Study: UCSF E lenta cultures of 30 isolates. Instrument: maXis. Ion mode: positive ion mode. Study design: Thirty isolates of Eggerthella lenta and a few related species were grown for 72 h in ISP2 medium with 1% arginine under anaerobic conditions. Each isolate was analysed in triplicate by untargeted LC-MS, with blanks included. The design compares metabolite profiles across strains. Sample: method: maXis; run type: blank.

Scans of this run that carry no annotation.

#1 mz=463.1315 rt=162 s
114.9244   182, 176.9885   182, 179.0099   190, 191.0011   748, 192.9829   293, 207.0327   864, 208.0358   281, 209.0105   360, 209.0365   182, 211.0160   240, 223.0668   657, 225.0469   1000, 226.0406   306, 248.9899   413, 281.0502   434, 282.0472   248, 297.0900   256, 299.0632   463, 332.8680   252, 355.0707   215, 372.1061   207, 378.9242   240

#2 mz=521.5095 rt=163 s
95.0092   119, 140.9991   119, 172.8944   122, 213.1205   150, 227.9326   153, 228.9092   113, 229.9232   122, 245.9333   128, 246.9193   116, 248.0267   138, 256.9745   116, 295.1563   113, 313.9719   138, 336.9650   138, 337.0727   144, 406.4803   116, 424.4495   119, 442.4869   752, 451.4926   584, 498.4919   1000, 499.0010   190, 508.0024   278

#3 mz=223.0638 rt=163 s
83.0471   55, 113.0063   59, 132.0097   63, 137.0056   63, 141.9616   131, 145.0175   56, 161.9818   59, 163.9708   56, 177.0231   99, 182.9786   59, 183.9705   57, 187.1069   56, 188.1115   71, 189.0247   80, 190.9970   331, 199.9989   65, 200.9957   78, 207.0318   1000, 208.0345   183, 209.0101   312, 211.0058   78, 223.0609   473

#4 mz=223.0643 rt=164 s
88.9355   50, 97.9681   50, 124.0086   47, 125.0195   47, 131.9341   47, 135.0309   46, 141.9700   67, 143.9981   47, 156.0527   58, 163.0742   54, 164.9830   46, 165.0898   46, 180.0546   77, 182.9395   64, 187.0801   74, 191.0017   330, 192.0023   56, 207.0085   54, 207.0352   1000, 208.0343   224, 209.0146   177, 223.0645   863

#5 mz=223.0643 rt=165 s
115.0528   60, 121.1027   78, 124.0037   96, 134.0126   62, 141.9592   69, 159.0373   69, 160.9520   96, 160.9887   71, 162.9714   138, 163.9678   60, 176.0014   60, 180.9691   60, 183.1052   62, 189.1350   74, 191.0016   566, 192.0026   174, 200.9731   60, 207.0342   846, 207.1063   67, 208.0335   350, 209.0146   441, 223.0629   1000

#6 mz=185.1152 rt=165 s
75.0268   78, 86.0317   71, 97.9688   80, 98.9663   50, 99.0612   106, 101.9497   71, 105.0377   68, 123.0455   70, 127.0923   71, 132.9876   54, 142.9816   70, 144.9939   158, 146.9641   50, 149.0452   71, 153.0692   54, 157.0809   47, 161.0658   70, 163.1139   210, 163.9476   83, 165.0401   73, 167.1123   134, 185.1162   1000

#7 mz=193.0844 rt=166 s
81.0384   731, 89.0594   673, 95.0889   981, 109.1018   865, 109.9564   615, 126.9679   423, 132.9645   635, 133.0663   865, 138.0649   615, 139.0838   615, 143.0342   1000, 152.9369   808, 153.0909   788, 175.1118   731, 181.0063   635

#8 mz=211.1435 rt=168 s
84.9583   218, 85.0639   128, 98.9749   117, 112.0535   111, 124.0147   121, 125.0709   111, 125.0945   121, 129.9420   121, 133.0626   124, 137.0626   111, 138.1275   87, 149.0960   97, 152.1065   97, 162.0094   141, 165.0903   104, 167.0550   87, 169.8799   77, 179.0736   168, 183.0379   178, 193.1279   107, 195.0998   77, 211.1421   1000

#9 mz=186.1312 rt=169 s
75.0258   146, 84.0796   176, 85.0631   163, 98.0950   117, 101.9468   67, 109.0684   117, 110.9735   151, 112.0407   193, 113.9604   125, 124.0858   167, 125.0941   188, 141.0556   105, 144.9937   117, 145.1058   1000, 145.9341   92, 146.1092   117, 163.1156   439, 163.9411   96, 174.9787   138, 182.1280   121, 184.0849   193, 186.1312   121

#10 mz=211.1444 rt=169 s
84.9584   94, 86.0977   108, 93.0711   215, 98.0551   119, 100.0331   136, 105.0318   94, 105.0725   94, 109.1004   99, 111.0790   99, 125.9846   190, 132.9692   91, 151.1120   91, 153.0226   99, 155.0805   91, 171.7927   113, 175.1111   88, 183.1515   145, 187.1162   125, 189.0479   102, 190.0912   125, 201.0529   113, 211.1422   1000

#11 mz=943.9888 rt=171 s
141.0158   108, 152.0597   178, 163.0738   102, 244.1117   99, 267.0842   111, 268.0580   108, 278.9667   105, 283.1318   120, 337.0836   114, 352.1720   102, 430.9567   117, 434.8861   105, 439.1711   96, 463.0665   114, 476.9005   96, 483.1980   102, 498.9475   102, 758.9365   123, 774.3991   129, 787.0405   105, 940.7798   108, 943.9917   1000

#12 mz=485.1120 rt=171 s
135.0803   45, 146.0536   30, 149.0184   29, 159.0850   33, 168.0557   29, 172.0343   28, 191.9938   33, 195.0330   29, 207.0353   46, 211.0197   36, 228.0225   37, 237.1515   40, 238.8760   30, 251.0444   33, 286.9850   31, 294.9663   31, 301.0638   34, 302.0906   32, 337.1720   29, 351.1673   32, 423.0348   31, 485.1156   1000

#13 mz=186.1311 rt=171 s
84.9598   461, 101.9501   135, 112.9896   139, 115.9625   143, 116.0657   143, 116.9722   204, 117.0785   163, 123.0830   249, 124.0879   131, 127.0945   551, 132.9624   131, 141.0594   196, 145.1064   922, 146.1113   220, 151.9790   139, 162.0621   184, 162.0986   163, 163.1174   1000, 164.1159   171, 173.0467   151, 181.1071   135, 186.1281   592

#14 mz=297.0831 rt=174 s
83.0103   393, 152.9835   438, 158.9262   393, 161.1364   416, 190.9985   393, 192.9728   427, 194.9799   416, 207.0301   798, 219.0609   517, 223.1024   405, 235.0984   483, 237.1160   506, 239.9793   416, 248.9902   730, 250.9806   427, 265.0248   843, 267.0174   584, 278.0265   461, 281.0529   787, 282.0526   652, 283.0264   427, 295.1517   1000

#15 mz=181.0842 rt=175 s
86.0025   187, 93.0671   153, 96.9697   197, 97.9709   428, 97.9936   202, 104.0397   153, 112.9909   187, 114.9987   291, 117.0400   177, 118.8621   197, 123.0789   783, 130.9850   163, 140.9608   163, 141.9578   616, 142.9460   182, 148.0577   192, 150.9716   153, 153.1320   167, 158.0271   227, 167.0346   187, 168.0195   172, 181.0845   1000

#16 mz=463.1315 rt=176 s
123.0405   148, 141.0225   142, 162.9737   183, 176.1465   157, 191.0007   447, 207.0325   562, 209.0092   157, 210.0101   148, 223.0321   148, 223.0655   1000, 224.0592   157, 225.0442   772, 226.0431   195, 258.0282   163, 265.0247   328, 281.0537   287, 282.0545   169, 283.0271   166, 299.0623   639, 350.9640   142, 355.0657   237, 397.1074   151

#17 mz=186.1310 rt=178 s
75.0267   98, 84.9618   141, 89.0430   95, 97.9968   43, 107.0518   101, 109.0097   42, 113.0566   42, 121.0650   42, 121.1005   85, 127.0917   235, 128.0036   46, 128.0908   82, 135.0560   43, 143.0907   87, 144.9917   127, 145.1030   430, 150.0635   44, 154.8017   53, 163.1150   1000, 164.1215   63, 181.1235   48, 186.1307   72

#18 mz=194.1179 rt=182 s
88.0227   90, 89.0621   90, 96.9976   73, 109.0696   93, 111.0784   79, 119.0477   84, 132.9653   138, 135.0447   261, 141.0283   76, 151.9702   81, 154.9645   84, 157.0207   93, 172.0816   149, 180.0568   112, 182.0299   149, 184.0080   65, 185.0335   93, 189.0448   107, 191.0017   90, 194.1159   1000

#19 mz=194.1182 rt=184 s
97.9899   135, 103.0354   102, 123.0464   113, 125.9622   160, 127.0076   98, 131.0017   65, 133.0845   185, 134.9247   76, 135.0439   193, 137.0090   131, 137.0534   120, 138.0607   182, 140.0976   146, 147.0085   164, 153.0200   207, 159.1160   58, 165.0721   98, 165.1319   116, 167.0198   102, 169.0163   113, 172.0392   120, 194.1212   1000

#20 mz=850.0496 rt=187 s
175.9897   46, 183.9515   57, 212.9183   46, 227.9235   47, 228.9107   139, 243.9362   51, 245.9363   54, 247.9349   55, 248.8911   49, 299.9245   67, 319.9381   50, 320.9117   79, 325.0892   41, 561.2469   49, 563.9701   65, 646.0743   47, 675.9784   142, 676.9810   43, 808.0025   1000, 808.2166   55, 809.0054   166, 850.0451   142

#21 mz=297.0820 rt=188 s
85.0626   451, 94.0762   427, 116.0330   537, 153.0199   500, 154.8872   427, 167.0388   610, 177.0221   512, 179.1033   451, 193.0206   488, 205.0194   732, 207.0288   439, 221.1117   500, 237.1062   756, 247.0625   451, 251.1072   524, 265.0196   939, 267.0079   1000, 281.0467   708, 282.0545   720, 283.0373   976, 295.1159   744, 295.1576   902

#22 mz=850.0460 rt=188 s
155.0027   32, 180.9455   30, 225.9297   50, 227.9282   33, 229.9182   40, 233.9879   30, 238.9609   41, 245.9386   54, 246.9222   52, 299.9272   38, 318.9289   30, 319.9304   42, 339.9390   32, 370.9732   32, 451.9529   59, 469.9542   36, 563.9731   30, 675.9825   145, 808.0041   1000, 809.0032   138, 810.0040   61, 850.0405   99

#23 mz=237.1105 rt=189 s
83.0855   180, 95.0881   175, 111.0503   165, 113.0587   170, 133.0972   260, 139.0043   175, 143.0840   175, 145.0693   185, 151.0590   220, 152.0564   165, 157.0237   270, 165.0502   190, 178.0928   160, 179.1071   270, 195.9424   160, 206.0742   185, 208.9787   180, 213.0411   155, 216.0065   170, 225.0390   180, 229.0773   175, 237.1102   1000

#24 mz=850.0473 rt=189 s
134.0471   45, 212.9177   47, 227.9267   86, 228.9138   41, 245.9382   112, 246.9234   48, 248.9227   38, 267.0138   42, 366.1325   51, 371.0484   39, 412.9551   38, 471.9612   38, 495.3094   50, 514.9957   38, 543.9699   45, 576.0845   38, 675.9797   108, 676.9895   38, 695.9872   42, 808.0002   1000, 809.0062   135, 850.0477   99

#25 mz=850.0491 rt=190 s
139.0500   36, 167.9332   35, 175.9866   57, 210.9180   46, 220.9658   43, 225.9313   35, 227.9279   103, 228.9089   53, 245.9313   64, 277.9220   49, 359.8965   40, 391.9417   48, 472.3480   43, 509.0674   37, 563.9597   48, 655.9608   53, 675.9700   115, 676.9839   38, 808.0031   1000, 808.5745   48, 809.0074   169, 850.0535   106

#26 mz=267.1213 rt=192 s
84.9600   128, 85.0280   170, 115.0043   111, 138.9777   145, 141.0791   38, 147.9832   104, 158.9938   104, 160.9905   104, 161.1312   86, 176.1393   142, 187.0308   86, 189.0495   42, 203.0427   76, 227.0461   73, 231.1769   111, 234.9016   104, 241.0829   121, 267.1195   1000

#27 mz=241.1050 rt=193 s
84.9586   56, 85.0650   64, 86.0592   67, 87.0191   78, 106.0141   72, 112.0897   71, 113.0592   78, 123.0776   61, 138.9658   60, 139.0074   86, 150.0432   72, 158.0442   75, 165.1298   60, 173.0607   78, 179.1040   102, 179.1427   64, 190.0673   89, 197.0837   60, 205.1250   74, 209.1547   58, 235.0511   64, 241.1061   1000

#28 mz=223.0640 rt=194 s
76.0126   85, 84.9568   95, 89.9327   82, 113.0628   92, 118.9988   82, 124.0822   104, 126.0548   99, 143.9653   92, 160.9574   90, 161.0334   87, 178.1179   85, 190.9999   828, 192.0047   216, 193.0023   117, 195.9953   112, 196.1371   129, 207.0320   853, 208.0350   378, 209.0092   413, 210.0079   147, 220.0883   112, 223.0636   1000

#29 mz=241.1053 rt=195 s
83.0132   65, 97.0671   92, 139.0041   79, 142.0374   95, 151.1115   72, 157.0164   65, 163.0719   69, 170.0951   97, 175.0828   72, 177.1625   99, 182.1208   106, 185.0843   90, 187.0464   76, 187.9715   83, 199.9949   83, 201.0940   83, 207.0359   99, 211.0626   88, 213.0623   69, 223.0673   81, 224.0596   74, 241.1044   1000

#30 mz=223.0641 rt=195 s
76.9287   92, 121.0133   77, 141.9564   136, 143.0020   85, 146.0430   92, 149.0195   143, 150.9708   85, 153.9597   100, 162.9674   130, 167.0627   85, 178.1278   79, 178.9629   175, 181.0224   98, 191.0009   578, 198.9548   90, 198.9935   94, 207.0344   676, 207.1273   83, 208.0350   154, 209.0286   339, 211.0225   79, 223.0656   1000

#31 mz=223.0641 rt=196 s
100.9549   106, 101.9503   90, 121.0225   111, 137.0385   93, 138.0888   101, 141.9578   248, 149.0215   222, 158.0378   114, 160.9717   121, 164.9848   248, 172.9578   124, 181.9844   93, 190.9999   512, 192.9943   160, 206.9851   93, 207.0348   659, 208.0341   424, 209.0127   731, 210.0143   116, 210.0873   106, 215.7469   116, 223.0624   1000

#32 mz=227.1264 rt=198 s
77.0163   56, 90.9796   45, 97.0644   54, 121.0989   44, 133.0437   52, 150.0370   63, 150.9690   44, 153.9802   51, 157.0492   45, 163.1206   56, 169.0338   50, 173.0985   52, 175.0246   54, 185.0235   47, 189.0952   52, 191.0893   69, 194.0060   59, 203.0245   44, 206.0939   47, 210.0287   44, 214.8992   48, 227.1262   1000

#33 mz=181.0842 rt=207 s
97.9697   349, 113.9629   205, 119.0831   122, 121.0644   86, 122.1050   248, 123.0402   122, 123.0810   324, 124.0167   155, 125.0151   72, 128.9397   108, 139.9163   108, 141.9580   234, 149.0211   122, 149.0462   115, 150.9720   65, 157.0274   334, 158.0239   299, 165.0493   130, 168.0322   173, 174.9845   97, 181.0833   1000

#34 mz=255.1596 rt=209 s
85.0633   169, 91.0604   153, 93.0684   210, 103.0517   145, 109.0285   133, 109.0997   230, 139.0751   218, 149.1307   399, 168.0079   210, 175.1465   153, 176.1485   214, 179.0698   194, 186.9709   181, 186.9849   173, 191.0072   169, 195.1046   202, 195.1372   1000, 209.0317   153, 211.2060   145, 219.1431   181, 235.1468   194, 237.1517   238

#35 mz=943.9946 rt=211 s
86.1022   125, 174.0119   125, 191.0809   101, 221.9371   110, 259.0988   116, 284.9872   154, 319.1357   110, 330.9073   128, 376.9732   110, 438.8674   104, 446.9475   104, 448.9168   113, 498.4911   116, 538.4605   145, 550.8933   130, 559.9524   125, 570.7195   116, 584.3546   107, 660.0626   133, 679.9985   110, 771.2128   116, 943.9954   1000

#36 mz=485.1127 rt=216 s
135.0801   70, 145.0454   74, 151.0682   76, 156.9159   83, 158.0228   67, 160.9493   83, 166.9399   83, 193.1185   70, 205.0398   72, 211.0977   89, 227.0484   74, 265.0670   85, 281.1006   74, 282.0396   85, 311.1582   74, 313.2114   85, 337.0100   78, 425.0388   91, 441.4785   74, 465.0155   67, 467.2458   70, 485.1089   1000

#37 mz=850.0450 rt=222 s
165.9416   27, 167.9373   28, 227.9271   58, 228.9101   45, 245.9422   42, 248.9156   66, 319.9326   48, 342.9414   25, 361.9451   31, 373.0623   25, 441.1987   25, 519.2488   24, 543.9498   35, 563.9585   30, 592.0284   29, 675.9757   93, 743.6647   36, 764.8959   27, 808.0010   1000, 808.9982   135, 809.9977   48, 850.0430   134

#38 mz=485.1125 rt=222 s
95.0524   63, 98.9826   76, 114.0709   111, 124.0456   67, 152.0620   72, 157.0151   81, 181.0748   67, 211.0572   85, 225.1299   69, 253.1036   63, 279.0192   63, 280.1275   69, 281.0956   85, 301.0014   69, 312.9778   78, 328.0615   63, 376.6914   71, 395.6677   88, 401.9823   67, 483.2489   69, 483.4718   67, 485.1142   1000

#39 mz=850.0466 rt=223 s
164.9575   71, 167.9362   69, 175.9932   69, 203.1084   58, 228.9120   58, 232.9211   54, 233.0077   53, 299.9256   65, 339.9359   63, 355.0233   53, 431.9444   56, 522.9664   59, 523.9557   59, 563.9750   149, 594.3707   61, 655.9816   54, 675.9847   175, 722.0804   80, 757.4500   68, 808.0012   1000, 808.9983   168, 850.0470   173

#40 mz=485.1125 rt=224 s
98.0583   145, 123.0468   207, 126.9704   154, 157.0150   198, 164.0829   141, 181.0827   300, 189.0682   163, 199.0507   172, 200.0590   176, 211.0934   220, 214.8746   154, 215.0604   154, 221.0786   145, 239.0712   150, 241.0368   141, 295.1133   198, 329.1297   207, 329.1595   189, 369.2027   141, 482.2787   211, 483.2329   207, 485.1099   1000

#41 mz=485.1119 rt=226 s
81.0749   75, 97.0704   75, 123.0404   78, 134.9533   68, 157.0221   101, 168.1173   69, 170.0795   66, 179.1308   73, 193.1024   69, 203.1096   76, 226.0393   68, 239.1325   75, 267.9965   69, 268.9982   76, 279.1245   66, 309.1738   71, 311.1371   68, 313.2108   68, 391.9286   71, 426.9517   76, 483.2536   173, 485.1125   1000

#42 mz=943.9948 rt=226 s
112.0886   74, 186.9588   76, 195.0978   121, 197.0415   87, 204.9789   87, 209.0526   112, 228.9048   76, 367.9402   78, 403.7540   117, 413.1691   83, 455.0410   87, 466.9890   83, 497.2372   81, 531.9673   94, 653.7804   99, 682.6706   81, 703.5531   99, 707.9800   92, 709.7197   90, 756.9036   85, 937.9387   117, 943.9921   1000

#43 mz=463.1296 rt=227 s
97.0648   179, 163.1190   151, 191.0005   455, 207.0335   321, 208.0327   297, 210.0174   194, 223.0645   1000, 225.0453   606, 243.1257   139, 265.0193   170, 273.1028   142, 281.0505   591, 282.0594   139, 283.0289   182, 297.0788   151, 299.0620   561, 329.1389   133, 341.9067   127, 343.0495   136, 393.1127   130, 445.0702   133, 460.2256   151

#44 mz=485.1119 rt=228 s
113.0609   136, 139.0739   129, 140.0672   119, 177.0266   163, 179.0750   149, 180.8990   125, 189.0516   136, 205.0382   132, 208.1062   163, 220.9556   156, 221.0780   176, 221.1237   153, 227.1313   132, 236.0936   122, 264.0946   136, 271.1630   156, 307.9823   129, 309.1295   125, 357.0742   281, 377.2644   129, 400.7099   132, 485.1117   1000

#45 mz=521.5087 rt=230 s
97.0638   125, 123.0451   233, 123.0792   116, 137.0309   119, 137.0939   116, 157.0150   148, 171.0330   119, 177.0218   125, 297.0913   113, 355.1185   140, 386.4772   134, 424.4835   116, 431.9527   116, 442.4845   270, 442.9932   140, 451.4932   314, 451.9593   140, 453.5021   113, 498.4965   1000, 499.0081   201, 507.5031   331, 507.9977   192

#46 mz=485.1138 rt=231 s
99.9875   85, 115.0802   131, 120.9963   98, 123.0787   109, 138.0911   111, 139.0051   146, 140.0709   85, 140.1139   83, 153.0207   122, 177.0882   98, 191.1009   87, 197.0815   90, 209.0751   238, 223.0939   172, 252.9782   109, 266.0186   140, 271.0295   179, 281.1427   133, 302.1703   85, 342.3654   83, 353.1916   90, 485.1188   1000

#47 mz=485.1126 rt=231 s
99.0463   89, 123.0449   161, 136.0507   189, 139.0165   117, 183.0650   107, 201.0605   114, 207.0361   161, 223.0682   112, 225.0452   117, 225.0657   117, 226.0800   102, 237.1093   99, 240.0291   129, 246.0274   102, 318.0963   104, 365.0174   89, 401.1630   92, 420.9988   102, 435.9560   107, 445.0396   112, 483.2736   129, 485.1147   1000

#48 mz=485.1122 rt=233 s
93.0227   83, 95.0855   75, 114.0611   77, 124.9887   83, 133.1010   79, 138.0636   81, 140.0696   117, 149.0500   85, 155.0001   100, 177.0378   92, 210.9922   75, 213.0187   147, 225.0411   88, 237.1106   107, 243.9950   90, 244.0656   94, 266.9814   77, 286.9057   81, 349.1848   79, 436.8047   77, 483.2682   113, 485.1128   1000

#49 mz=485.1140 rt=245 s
94.0356   83, 97.0646   240, 98.0733   76, 120.9933   80, 125.0251   76, 125.0604   108, 138.0966   99, 139.0073   184, 151.1094   78, 157.0862   81, 185.0071   78, 197.0826   78, 209.0253   74, 209.0773   97, 250.9952   78, 289.0265   76, 311.1496   100, 317.0594   74, 337.1698   76, 353.4146   99, 441.5180   74, 485.1145   1000

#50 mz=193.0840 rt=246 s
82.9807   312, 83.0208   286, 95.0858   312, 99.9858   268, 101.0098   455, 107.9268   170, 109.0975   286, 123.1139   125, 125.0627   411, 133.0826   295, 135.0498   616, 137.0999   259, 141.0309   170, 148.1182   518, 150.9348   330, 151.0420   464, 151.9780   214, 156.0638   518, 163.0530   312, 181.0739   143, 185.0560   375, 193.0846   1000

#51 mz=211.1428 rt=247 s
84.9586   339, 98.0600   199, 109.0675   108, 125.0623   139, 131.9301   151, 132.0514   116, 132.9666   104, 139.0002   48, 147.0472   127, 150.0509   151, 153.0659   139, 164.1081   96, 165.1222   104, 171.0383   100, 173.0657   80, 177.2152   199, 178.1109   147, 182.9655   96, 187.0269   167, 195.0152   143, 211.1452   1000

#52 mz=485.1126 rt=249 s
109.1009   109, 111.0455   126, 123.0415   264, 137.0971   112, 182.0921   109, 184.1322   120, 206.0418   109, 210.0333   112, 214.0572   126, 221.1167   143, 247.9337   120, 255.1278   129, 268.9478   135, 285.9741   112, 297.0782   120, 307.0690   123, 366.1522   112, 374.0600   140, 419.1588   135, 423.9756   129, 447.1459   112, 485.1129   1000

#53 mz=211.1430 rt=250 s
81.0688   129, 88.9523   133, 92.8987   91, 98.9799   154, 101.0578   84, 107.0869   112, 111.0799   115, 113.9949   112, 116.9841   178, 120.9983   143, 125.9874   126, 151.1068   122, 152.1486   115, 153.0250   77, 154.0756   87, 155.9717   38, 158.9786   126, 161.0103   101, 164.9835   119, 168.0845   164, 181.7974   56, 211.1468   1000

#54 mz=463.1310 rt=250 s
116.0298   174, 170.9013   237, 181.9426   208, 206.0986   253, 207.0319   477, 208.0289   419, 212.1477   170, 223.0632   1000, 224.0685   174, 225.0450   992, 226.0360   183, 229.1101   216, 249.1513   295, 265.0209   170, 281.0505   340, 282.0526   419, 283.0266   336, 297.0828   361, 299.0643   543, 300.0642   353, 355.0774   398, 364.1425   183

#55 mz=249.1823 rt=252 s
82.9779   82, 99.0440   102, 100.9917   132, 109.0999   97, 112.9893   47, 122.1088   97, 122.9816   47, 125.0924   107, 137.0533   45, 149.0522   75, 151.9633   60, 152.0822   65, 153.0166   70, 191.0668   65, 193.0046   72, 193.0744   112, 194.0438   82, 222.0854   87, 249.1791   1000

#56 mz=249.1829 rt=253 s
83.0926   128, 95.0146   124, 95.0829   137, 97.0630   168, 114.9495   93, 120.0803   142, 124.0854   106, 139.0083   102, 139.0631   124, 141.9209   142, 151.0717   93, 155.9947   155, 171.0323   102, 190.9539   115, 191.0604   115, 205.0175   150, 205.0403   115, 206.1049   124, 209.1272   97, 219.0840   93, 229.0405   173, 249.1815   1000

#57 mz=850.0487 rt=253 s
123.0427   73, 154.0183   38, 167.0062   40, 167.9377   95, 212.9173   40, 225.9282   65, 227.9262   45, 228.9134   39, 232.9199   58, 244.9229   41, 268.1026   44, 274.9059   38, 319.9442   53, 337.9347   43, 340.0520   48, 443.2194   48, 445.8617   44, 563.9717   54, 675.9855   156, 808.0058   1000, 809.0018   182, 850.0540   71

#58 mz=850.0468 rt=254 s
139.0032   64, 191.0403   69, 211.0295   54, 214.0009   52, 225.9327   82, 227.9229   109, 228.9073   80, 238.1466   61, 245.9337   72, 248.9145   90, 299.9247   64, 334.9479   61, 370.9673   56, 417.9940   71, 453.2072   69, 471.9663   54, 584.0067   70, 655.9756   93, 675.9564   55, 675.9976   86, 807.9998   1000, 809.0073   125

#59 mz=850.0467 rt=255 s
139.0052   38, 183.1019   33, 209.0715   33, 227.9335   63, 228.9109   97, 246.9206   132, 249.0134   38, 262.9934   40, 271.1241   43, 297.0055   41, 348.9677   63, 359.9505   92, 368.9745   42, 402.9274   55, 431.9498   44, 531.5482   40, 562.0074   36, 626.7672   40, 675.9882   113, 808.0002   1000, 809.0056   186, 850.0412   120

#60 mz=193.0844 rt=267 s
77.0376   221, 84.9618   131, 95.0506   367, 111.0795   211, 112.9659   126, 123.0385   156, 133.9706   151, 135.0391   141, 136.0067   151, 137.9648   146, 141.0694   201, 141.9721   151, 150.9669   191, 151.0872   161, 158.0210   161, 166.8661   136, 169.9447   166, 170.9778   151, 172.0733   241, 176.0679   166, 190.1293   176, 193.0836   1000
